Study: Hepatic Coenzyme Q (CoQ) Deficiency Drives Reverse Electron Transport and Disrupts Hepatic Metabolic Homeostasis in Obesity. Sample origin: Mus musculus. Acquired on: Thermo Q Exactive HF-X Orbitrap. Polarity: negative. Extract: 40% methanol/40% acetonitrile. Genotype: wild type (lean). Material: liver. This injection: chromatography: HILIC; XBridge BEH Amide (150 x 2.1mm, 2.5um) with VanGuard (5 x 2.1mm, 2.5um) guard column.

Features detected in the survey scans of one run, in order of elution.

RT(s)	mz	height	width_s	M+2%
143	100.986	1.4e4	34	-
145	181.051	1.3e5	7	-
145	178.945	6.2e4	12	-
145	404.971	2.9e4	33	-
145	140.925	2.0e4	9	-
145	486.974	1.8e4	33	-
145	444.963	1.7e4	33	-
145	228.932	1.5e4	28	-
145	428.932	1.4e4	25	-
146	236.049	6.0e4	9	-
146	72.017	3.4e4	11	-
146	180.943	2.5e4	7	-
146	238.046	1.9e4	9	-
146	166.018	1.5e4	7	-
149	157.873	7.9e4	16	-
149	118.970	7.6e4	31	-
149	190.055	4.0e4	10	-
149	159.870	3.3e4	9	-
149	393.265	3.1e4	7	-
149	163.908	2.5e4	53	-
149	222.937	2.4e4	8	-
149	232.951	2.4e4	9	-
149	298.923	1.8e4	8	-
149	314.954	1.8e4	9	-
149	262.929	1.6e4	7	-
149	180.926	1.6e4	6	-
149	245.007	1.5e4	23	-
149	238.969	1.5e4	5	-
150	126.904	2.6e4	8	-
150	198.893	2.0e4	7	-
150	74.962	1.9e4	15	-
150	231.946	1.8e4	7	-
150	170.024	1.4e4	5	-
150	156.965	1.3e4	7	-
151	132.895	2.8e4	8	-
151	119.947	2.5e4	13	-
151	378.242	2.4e4	8	-
151	229.013	2.1e4	15	-
151	332.920	1.5e4	9	-
153	146.028	1.4e4	9	-
153	248.838	1.4e4	7	-
154	398.101	1.4e5	8	27
154	141.048	3.3e4	18	-
154	250.835	2.4e4	8	-
154	152.945	2.1e4	15	-
154	252.914	1.4e4	8	-
154	227.058	1.3e4	29	-
155	199.805	9.2e4	9	-
155	150.948	7.1e4	15	-
155	124.988	5.2e4	26	-
155	266.090	5.0e4	7	-
155	132.840	4.8e4	26	-
155	274.962	3.8e4	15	-
155	266.866	2.5e4	7	-
155	134.922	2.2e4	26	-
155	308.876	2.2e4	7	-
155	226.802	2.2e4	16	-
155	132.924	2.1e4	26	-
155	226.934	1.7e4	20	-
155	252.832	1.7e4	9	-
155	134.952	1.7e4	11	-
155	132.953	1.6e4	7	-
155	216.946	1.6e4	49	-
155	310.790	1.6e4	5	-
155	268.862	1.5e4	7	-
155	222.081	1.4e4	18	-
155	276.959	1.4e4	15	-
155	210.904	1.4e4	8	-
155	288.826	1.3e4	8	-
157	126.904	1.6e5	8	-
157	197.808	1.6e5	11	-
157	195.811	1.4e5	11	-
157	191.020	9.1e4	20	-
157	128.901	8.8e4	17	-
157	132.900	6.5e4	16	-
157	303.084	5.7e4	7	-
157	228.870	3.0e4	8	-
157	136.893	2.7e4	19	-
157	184.862	2.6e4	9	-
157	226.873	2.5e4	16	-
157	310.873	2.0e4	8	-
157	212.835	1.9e4	18	-
157	250.917	1.9e4	14	-
157	302.777	1.8e4	5	-
157	138.890	1.5e4	20	-
158	135.895	1.4e5	19	34
158	111.020	4.1e4	8	-
158	224.804	3.4e4	19	-
158	286.829	2.9e4	8	-
158	244.818	2.7e4	7	-
158	132.812	2.2e4	19	-
158	284.832	1.8e4	8	-
158	242.821	1.8e4	9	-
158	110.025	1.7e4	5	-
160	132.896	4.7e4	22	-
160	176.039	3.7e4	7	-
160	153.869	3.7e4	15	-
160	130.958	3.3e4	21	-
160	324.763	2.7e4	8	-
160	155.866	2.6e4	16	-
